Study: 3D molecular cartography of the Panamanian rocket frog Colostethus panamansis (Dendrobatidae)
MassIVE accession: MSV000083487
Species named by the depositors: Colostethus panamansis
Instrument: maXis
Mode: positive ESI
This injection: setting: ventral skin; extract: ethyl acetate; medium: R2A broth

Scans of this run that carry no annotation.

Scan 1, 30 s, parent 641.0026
strong (>30%): 622.0208 576.7583 562.7324 552.9581 540.0019

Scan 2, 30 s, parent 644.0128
strong (>30%): 644.0093
medium (5-30%): 149.0665
weak (<5%): 637.2783 602.0190 543.1055 542.7476 532.7789 466.9127 329.8170

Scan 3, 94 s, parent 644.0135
strong (>30%): 644.0080
medium (5-30%): 602.0243 417.7701 337.1009 277.1752
weak (<5%): 617.9545 595.7435 539.6281 538.0150 518.0047 479.9810 477.7879 471.7957 406.9943

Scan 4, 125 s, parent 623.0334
strong (>30%): 623.0316 540.0063
medium (5-30%): 558.0167 541.0106 477.9909 475.9930 455.9868 415.9731 413.9777 393.9690 351.9588 331.9520 289.9421
weak (<5%): 559.0215 457.9788 353.9557 291.9382 287.9477

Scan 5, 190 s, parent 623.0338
strong (>30%): 623.0321 540.0055 477.9882
medium (5-30%): 558.0164 541.0101 475.9938 455.9863 415.9714 413.9772 393.9706 351.9604 331.9539 289.9431
weak (<5%): 457.9824 373.9658 333.9500 311.9508 269.9366

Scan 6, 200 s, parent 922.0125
strong (>30%): 922.0161
medium (5-30%): 318.9024
weak (<5%): 775.6129 634.9894 524.1808 305.1336 265.8779

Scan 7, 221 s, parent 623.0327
strong (>30%): 623.0314 540.0056 477.9903
medium (5-30%): 558.0167 541.0084 475.9939 457.9839 455.9876 415.9740 413.9762 393.9718 351.9561 331.9539 289.9423
weak (<5%): 559.0212 478.9868 373.9647 290.9262

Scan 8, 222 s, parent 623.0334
strong (>30%): 623.0322 540.0060 477.9906
medium (5-30%): 558.0162 541.0084 475.9936 457.9828 455.9863 415.9720 413.9765 393.9713 351.9608 331.9550 289.9422
weak (<5%): 559.0210 478.9841 353.9539 291.9389

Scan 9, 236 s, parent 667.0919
strong (>30%): 622.0285
medium (5-30%): 623.0339 540.0004

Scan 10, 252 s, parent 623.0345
strong (>30%): 623.0320 540.0058 477.9910
medium (5-30%): 558.0173 541.0096 475.9951 457.9832 455.9875 415.9716 413.9750 393.9706 351.9598 331.9533 289.9428
weak (<5%): 478.9905 353.9544 333.9491 291.9380

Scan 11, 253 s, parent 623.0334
strong (>30%): 623.0317 540.0043
medium (5-30%): 558.0180 541.0072 477.9890 475.9917 455.9872 415.9729 413.9778 393.9721 351.9613 331.9545 289.9402
weak (<5%): 478.9861 457.9858 395.9670 373.9640 290.9246

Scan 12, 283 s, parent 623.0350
strong (>30%): 623.0309 540.0057
medium (5-30%): 558.0169 541.0063 477.9881 475.9933 455.9843 415.9716 413.9764 393.9689 351.9589 331.9525
weak (<5%): 457.9824 395.9679 373.9622 333.9492 329.9555 289.9447

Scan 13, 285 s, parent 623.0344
strong (>30%): 623.0327 540.0067 477.9888
medium (5-30%): 558.0154 541.0056 475.9922 457.9831 455.9853 415.9733 413.9779 393.9695 351.9622 331.9512 291.9398 289.9426
weak (<5%): 478.9805 395.9658 353.9551

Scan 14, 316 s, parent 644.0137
strong (>30%): 602.0123 581.7642
medium (5-30%): 547.7427 540.8220 489.8829 429.3481 378.8449 299.9186

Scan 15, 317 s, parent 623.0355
strong (>30%): 623.0314 540.0059
medium (5-30%): 558.0168 541.0092 477.9878 475.9932 455.9869 415.9731 413.9755 393.9712 353.9579 351.9594 331.9544 289.9426
weak (<5%): 478.9802 457.9872 373.9629 125.9931

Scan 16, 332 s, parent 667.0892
strong (>30%): 622.0311
medium (5-30%): 623.0399 540.0059
weak (<5%): 558.0179 475.9860

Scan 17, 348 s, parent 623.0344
strong (>30%): 623.0323 540.0056 477.9894
medium (5-30%): 558.0162 541.0117 475.9947 455.9871 415.9740 413.9765 393.9723 351.9591 331.9537 289.9428
weak (<5%): 457.9823 353.9570 329.9570 311.9482 290.9283

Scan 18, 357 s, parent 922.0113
strong (>30%): 922.0140
medium (5-30%): 919.8181 677.9882
weak (<5%): 801.1310 790.9795 707.9047 700.1344 602.0320 412.9726 322.8479 300.1535

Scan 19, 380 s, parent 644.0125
strong (>30%): 644.0090
medium (5-30%): 149.0584
weak (<5%): 593.8387 567.0143 548.8719 514.8113 455.9808 315.1307 108.9040

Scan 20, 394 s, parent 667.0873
strong (>30%): 622.0250
medium (5-30%): 623.0238 540.0124 477.9963
weak (<5%): 624.0361 558.0164

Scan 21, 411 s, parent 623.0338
strong (>30%): 623.0310 540.0058 477.9897
medium (5-30%): 558.0168 541.0102 475.9917 455.9871 415.9718 413.9766 393.9721 353.9572 351.9624 331.9525 289.9433
weak (<5%): 457.9774 395.9682 373.9629 291.9398

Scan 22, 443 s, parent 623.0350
strong (>30%): 623.0312 558.0161 540.0064 477.9891
medium (5-30%): 541.0079 475.9936 457.9850 455.9884 415.9736 413.9753 393.9699 373.9630 353.9542 351.9590 331.9527 289.9420 287.9457
weak (<5%): 329.9569

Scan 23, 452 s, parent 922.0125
strong (>30%): 922.0154
medium (5-30%): 708.9204 678.0093 593.7402
weak (<5%): 819.6887 774.5208 729.9492 523.9622 333.8410

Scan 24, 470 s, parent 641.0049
strong (>30%): 602.0166
medium (5-30%): 641.0039 569.6985 553.8225 496.9041 424.9321 378.9805 373.9368 165.0739 141.0721

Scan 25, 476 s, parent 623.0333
strong (>30%): 623.0322 558.0173 540.0064 477.9896
medium (5-30%): 541.0090 475.9932 457.9819 455.9865 415.9702 413.9768 395.9655 393.9706 351.9602 331.9556 289.9443 269.9372
weak (<5%): 478.9921 373.9643

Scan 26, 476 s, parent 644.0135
strong (>30%): 644.0157
medium (5-30%): 602.0325 597.9560 592.6962 577.1918 543.2084 521.3711 519.3429 518.0055 477.7337 470.8857 470.7268 468.5210 414.3759 379.1016 359.1759 333.1298 248.9780

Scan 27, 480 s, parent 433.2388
strong (>30%): 433.2371 388.1897 387.1925 222.1482
medium (5-30%): 390.1821 389.1841 318.0608 267.1711 260.0964 249.1587 223.1482 192.0974 166.1102 164.1069 162.9674 137.0955 112.0829 103.1248

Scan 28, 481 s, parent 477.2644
strong (>30%): 477.2639 432.2012
medium (5-30%): 434.2070 433.2085 431.1927 414.1941 405.0765 372.1381 339.2392 312.1818 295.1663 294.1718 276.1588 266.1767 248.1571 209.1179 191.1066 111.0751

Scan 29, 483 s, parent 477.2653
strong (>30%): 477.2638 433.2026 432.2031 294.1693
medium (5-30%): 475.2453 434.2019 431.1916 418.1838 414.1933 386.2036 339.2384 295.1774 294.1386 276.1635 266.1824 219.1084 191.1055 163.1077

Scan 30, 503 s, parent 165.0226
strong (>30%): 151.0231 149.0466 133.0141 105.0319
medium (5-30%): 151.0934 106.0246 103.0709

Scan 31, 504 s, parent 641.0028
strong (>30%): 637.9390 602.0287 582.0231 558.8546 524.9318 507.8610 500.9001 490.9487 481.1800 477.7733 476.8961 431.3365 380.0020 354.8214 327.1081 296.1775 211.1117 199.1506

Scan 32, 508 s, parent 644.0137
strong (>30%): 644.0112
medium (5-30%): 603.0389 602.0226 559.0141 545.7867 520.8364 513.8470 485.0348 450.8816 441.9357 389.8885 367.0842 340.9917 317.9202 288.9774 281.0379 247.9323 149.0543

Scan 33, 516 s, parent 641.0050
strong (>30%): 602.0280
medium (5-30%): 624.9441 611.8078 607.0114 602.3526 583.0644 574.3052 551.1163 523.6862 517.8275 508.7716 504.9793 494.1345 473.9652 453.5506 393.9118 270.1064 239.0889

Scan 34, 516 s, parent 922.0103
strong (>30%): 922.0121
medium (5-30%): 904.8060 808.6704 793.0466 747.6411 700.7866 687.6176 622.0206 605.7695 528.8578 528.0004 337.1087 152.0739
weak (<5%): 719.0115 642.8347 622.8625 374.1683 301.1451

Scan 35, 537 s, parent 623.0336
strong (>30%): 623.0330 540.0070
medium (5-30%): 558.0172 541.0098 477.9907 475.9959 457.9873 455.9893 415.9726 413.9793 395.9676 393.9684 351.9607 331.9526 329.9573
weak (<5%): 559.0193 478.9868 289.9443

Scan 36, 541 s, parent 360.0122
strong (>30%): 163.0766 105.0349
medium (5-30%): 331.2372 318.0043 315.0657 307.9905 306.1192 298.9818 276.9949 231.1552 225.9710 224.2017 216.0291 173.0482 171.0148 164.0760 133.1040 132.0257

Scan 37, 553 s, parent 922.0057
strong (>30%): 922.0121
medium (5-30%): 722.7507 681.7016 644.0157 622.0231 617.3070 561.6090 558.2222 515.8115 456.2515 436.8629 337.1018 263.0649 255.0239 253.0836 172.0324 156.0061 124.9802

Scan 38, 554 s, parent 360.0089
strong (>30%): 163.0744
medium (5-30%): 331.2170 262.9764 244.0112 231.1664 229.0738 217.0430 215.0765 174.0126 164.0781 155.0561 151.0702 150.0312 145.0618 141.0941 121.0988 106.0331 105.0332

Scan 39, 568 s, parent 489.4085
strong (>30%): 489.4111 444.3501
medium (5-30%): 472.2742 446.3550 445.3512 442.2975 426.3404 401.9195 386.1490 303.0498 284.9938 273.1394 249.9917 211.0228 209.1137 191.1180 184.8855 137.0940

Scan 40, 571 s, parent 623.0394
strong (>30%): 623.0329 540.0077 477.9913
medium (5-30%): 558.0189 541.0104 478.9834 475.9946 457.9872 455.9867 415.9759 413.9766 393.9686 353.9487 351.9588 331.9591 292.9304 291.9313 289.9484

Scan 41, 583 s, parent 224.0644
strong (>30%): 211.0527 210.0178 209.0380 209.0108 207.0338 205.0349 202.9763 195.0611 191.0006 181.1597 176.9390 174.0273 165.9678 111.9703

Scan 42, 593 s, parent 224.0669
strong (>30%): 209.0079 207.0307 196.9622 191.0013 180.9594 180.1222 175.1037 145.0291 124.0834
medium (5-30%): 221.0525 206.9881 201.0134 178.9619

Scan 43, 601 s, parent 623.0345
strong (>30%): 623.0313 540.0048
medium (5-30%): 558.0168 541.0129 477.9879 475.9900 455.9852 415.9704 413.9747 393.9686 351.9583 331.9538
weak (<5%): 559.0149 478.9841 457.9832 291.9388 289.9406 269.9402

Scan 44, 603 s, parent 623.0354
strong (>30%): 623.0302 540.0057
medium (5-30%): 558.0172 541.0104 477.9877 475.9922 457.9808 455.9870 415.9721 413.9778 395.9689 393.9688 351.9570 331.9526 289.9431 269.9369
weak (<5%): 353.9533 287.9518

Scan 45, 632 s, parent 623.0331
strong (>30%): 623.0338 540.0062
medium (5-30%): 558.0188 541.0089 477.9940 475.9972 455.9907 415.9734 413.9829 393.9735 353.9612 351.9650 331.9553 289.9531
weak (<5%): 478.9913 457.9839 290.9273 248.9817

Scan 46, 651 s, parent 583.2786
strong (>30%): 583.2820
medium (5-30%): 581.3934 558.0311 537.2751 393.9733 367.1689 360.0308 357.2983 350.1719 338.1008 337.1118 333.1520 302.0988 267.1815 265.1170 256.1413 193.0903 191.1103

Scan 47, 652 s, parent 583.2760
strong (>30%): 583.2737
medium (5-30%): 581.2918 485.0451 428.7929 411.2004 372.0517 355.2211 352.1262 337.1110 321.1182 281.2675 268.9834 267.1538 235.0911 223.0617 216.9562 198.0302 165.0541

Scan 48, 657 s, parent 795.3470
strong (>30%): 795.3445
medium (5-30%): 793.3558 705.3217 659.3509 608.3785 599.4276 549.1730 507.2728 485.1377 481.0276 471.7427 365.1281 259.2059 237.1186 202.0509 199.0842 177.1603 164.0321

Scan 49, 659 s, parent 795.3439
strong (>30%): 795.3416
medium (5-30%): 749.3302 705.3369 600.4215 599.4181 184.0762
weak (<5%): 737.5269 656.7576 419.1611 339.1359 310.0020 275.0457 245.1413 235.1321 219.0182 174.0950 117.0916 97.0578

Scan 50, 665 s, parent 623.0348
strong (>30%): 623.0328 558.0114 540.0060 477.9857
medium (5-30%): 559.0181 541.0093 478.9896 475.9900 457.9854 455.9844 415.9708 413.9738 395.9603 393.9717 351.9596 331.9533 289.9458 287.9490

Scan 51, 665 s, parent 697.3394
strong (>30%): 697.3423
medium (5-30%): 694.4715 599.4659 505.2450 455.3828 425.3408 383.1664 371.2006 365.1385 355.0208 337.0976 321.1849 296.1526 259.1376 251.1306 225.0717 175.0316 123.0837

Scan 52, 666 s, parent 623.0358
strong (>30%): 623.0311 540.0063 477.9896
medium (5-30%): 558.0143 541.0089 478.9948 475.9937 457.9863 455.9888 415.9695 413.9726 393.9687 353.9550 351.9586 331.9513 329.9565 290.9321 287.9454

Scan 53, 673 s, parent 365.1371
strong (>30%): 365.1350
medium (5-30%): 321.2066 320.1347 319.1479 305.2076 293.1454 279.1201 243.1019 176.0759 171.0823 165.0938 163.0769 145.1055 142.0129 130.0758 125.1107 121.0622 111.0058

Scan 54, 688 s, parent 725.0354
strong (>30%): 173.1537 117.0918
medium (5-30%): 723.4977 722.5643 721.3385 717.0172 407.3012 291.2164 249.2110 233.1739 232.2012 231.1922 196.0672 175.1324 174.1615 159.1362 133.0898 115.1116

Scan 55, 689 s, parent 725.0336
strong (>30%): 231.1947 173.1539 115.1135
medium (5-30%): 725.0245 723.4796 722.4750 347.2802 337.1057 291.2359 289.2355 265.1106 234.1734 233.1723 221.1338 214.1574 175.1323 174.1589 117.0897

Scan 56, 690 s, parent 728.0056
strong (>30%): 728.0035 231.1932 115.1149
medium (5-30%): 725.4240 471.2566 411.2374 385.2294 330.2408 311.2095 293.1299 289.2357 234.9736 233.1752 186.1433 175.1390 173.1479 144.0764 107.0860

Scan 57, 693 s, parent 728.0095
strong (>30%): 728.0093 231.1900 173.1521
medium (5-30%): 726.3515 725.0355 724.4523 545.3500 414.2575 323.1633 295.1769 272.2005 233.1724 186.1160 185.1320 180.1245 174.1581 117.0908 115.1124

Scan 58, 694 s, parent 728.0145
strong (>30%): 728.0096 173.1541
medium (5-30%): 486.3600 429.2810 394.3286 347.2856 295.2150 255.1615 252.0584 243.1771 239.1309 233.1722 231.1928 185.1360 181.0898 175.1342 174.1610 115.1123

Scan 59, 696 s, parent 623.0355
strong (>30%): 623.0354 558.0176 540.0025 477.9904
medium (5-30%): 541.0121 478.9722 475.9887 455.9905 415.9689 413.9771 393.9724 353.9554 352.9424 351.9637 349.9658 331.9592 291.9391 289.9428

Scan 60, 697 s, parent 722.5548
strong (>30%): 233.1764 231.1953 173.1532 115.1122
medium (5-30%): 405.3228 371.2422 323.2404 313.1976 289.2377 253.1033 233.1499 214.1584 175.1351 174.1593 137.0615 118.0926 117.0911 116.1169
